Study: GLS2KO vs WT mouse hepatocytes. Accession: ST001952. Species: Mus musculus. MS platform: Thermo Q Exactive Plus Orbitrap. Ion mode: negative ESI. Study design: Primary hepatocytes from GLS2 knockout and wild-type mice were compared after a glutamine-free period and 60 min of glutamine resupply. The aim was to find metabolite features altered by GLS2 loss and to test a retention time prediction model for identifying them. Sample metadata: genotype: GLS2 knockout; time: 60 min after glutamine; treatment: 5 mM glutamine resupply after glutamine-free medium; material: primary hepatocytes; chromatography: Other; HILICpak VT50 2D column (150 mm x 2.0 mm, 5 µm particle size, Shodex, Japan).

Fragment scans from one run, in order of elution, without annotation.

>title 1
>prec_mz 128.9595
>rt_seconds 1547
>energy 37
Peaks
52.6960|100;
68.8952|87;
85.6322|93;
88.9827|81;
90.5477|87;
95.0323|94;
99.7328|92;
100.5578|83

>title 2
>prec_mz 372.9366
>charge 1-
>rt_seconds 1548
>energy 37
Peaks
78.6585|2;
126.9050|100;
140.0827|2;
296.4384|2

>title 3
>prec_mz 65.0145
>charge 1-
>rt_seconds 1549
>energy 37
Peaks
57.4538|1;
59.6152|1;
65.0144|100

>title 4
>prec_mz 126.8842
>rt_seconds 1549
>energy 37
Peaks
126.9050|100

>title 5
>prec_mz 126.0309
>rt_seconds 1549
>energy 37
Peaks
52.0948|22;
55.0299|21;
63.8644|18;
69.1477|21;
72.7405|18;
73.0653|19;
87.4945|18;
99.3231|18;
126.0308|100

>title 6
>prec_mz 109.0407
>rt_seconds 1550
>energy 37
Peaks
58.6096|17;
67.0301|100;
78.9903|17

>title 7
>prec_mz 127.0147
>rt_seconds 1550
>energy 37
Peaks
126.9051|100

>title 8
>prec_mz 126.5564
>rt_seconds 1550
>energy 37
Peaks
126.9052|100;
127.0495|1

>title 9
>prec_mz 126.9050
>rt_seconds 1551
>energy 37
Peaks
126.9051|100

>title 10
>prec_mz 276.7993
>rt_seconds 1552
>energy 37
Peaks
126.9051|100;
276.7994|81

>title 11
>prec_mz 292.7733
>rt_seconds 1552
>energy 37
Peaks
56.2601|2;
67.2242|2;
72.3586|4;
83.6785|2;
92.4950|3;
126.9051|100;
196.5871|2;
267.8810|2;
292.7733|35

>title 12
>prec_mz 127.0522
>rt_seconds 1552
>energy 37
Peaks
126.9051|100

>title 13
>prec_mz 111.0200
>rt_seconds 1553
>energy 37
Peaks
50.1033|47;
55.6977|43;
72.7141|70;
81.5080|42;
105.5333|43;
111.0197|100

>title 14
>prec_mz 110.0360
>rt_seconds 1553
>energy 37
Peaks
53.1941|94;
54.2058|90;
65.1136|95;
67.5384|97;
69.0092|92;
93.4738|100

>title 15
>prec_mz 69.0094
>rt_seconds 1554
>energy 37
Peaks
57.3828|4;
58.3965|3;
62.4909|3;
69.0094|100

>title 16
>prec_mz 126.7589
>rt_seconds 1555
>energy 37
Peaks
126.9050|100

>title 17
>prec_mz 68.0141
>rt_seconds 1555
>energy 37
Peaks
50.0033|100;
51.6136|2;
58.7684|2;
68.0142|98

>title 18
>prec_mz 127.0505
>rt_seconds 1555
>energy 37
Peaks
126.9050|100;
127.0512|1

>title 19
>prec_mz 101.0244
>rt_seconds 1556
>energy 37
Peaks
84.9512|100

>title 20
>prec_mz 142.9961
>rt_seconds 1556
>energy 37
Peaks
61.0833|10;
75.0086|100;
116.0251|13;
127.8879|9;
127.9330|9

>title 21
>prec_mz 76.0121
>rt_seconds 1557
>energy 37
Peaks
72.7361|20;
76.0120|100

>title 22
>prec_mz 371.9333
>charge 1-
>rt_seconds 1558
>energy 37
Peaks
71.0544|1;
126.9051|100

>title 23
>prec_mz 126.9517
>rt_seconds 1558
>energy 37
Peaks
126.9051|100

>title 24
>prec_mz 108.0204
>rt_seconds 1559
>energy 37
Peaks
72.3439|15;
90.0100|100;
108.0201|19

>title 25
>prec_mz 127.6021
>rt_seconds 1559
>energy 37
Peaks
61.0735|17;
71.0946|100;
107.1209|16

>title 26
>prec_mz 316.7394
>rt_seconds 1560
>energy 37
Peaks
71.9881|2;
71.9913|1;
112.9858|3;
126.9051|29;
150.8487|1;
162.0240|1;
238.0790|1;
316.7396|100

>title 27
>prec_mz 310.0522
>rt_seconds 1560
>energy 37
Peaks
102.0562|76;
126.9054|88;
155.0913|16;
170.0434|100;
174.0779|38

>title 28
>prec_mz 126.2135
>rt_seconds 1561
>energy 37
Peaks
51.5285|49;
52.1870|46;
68.6863|64;
80.7311|55;
110.6596|54;
110.7373|45;
114.3023|60;
115.2919|52;
115.5883|55;
126.2113|100

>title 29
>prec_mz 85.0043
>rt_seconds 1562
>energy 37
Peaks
57.9934|8;
71.1952|3;
85.0044|100

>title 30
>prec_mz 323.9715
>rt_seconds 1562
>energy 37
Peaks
126.9052|100;
189.0217|2;
194.1838|3;
235.8746|2;
251.9502|3
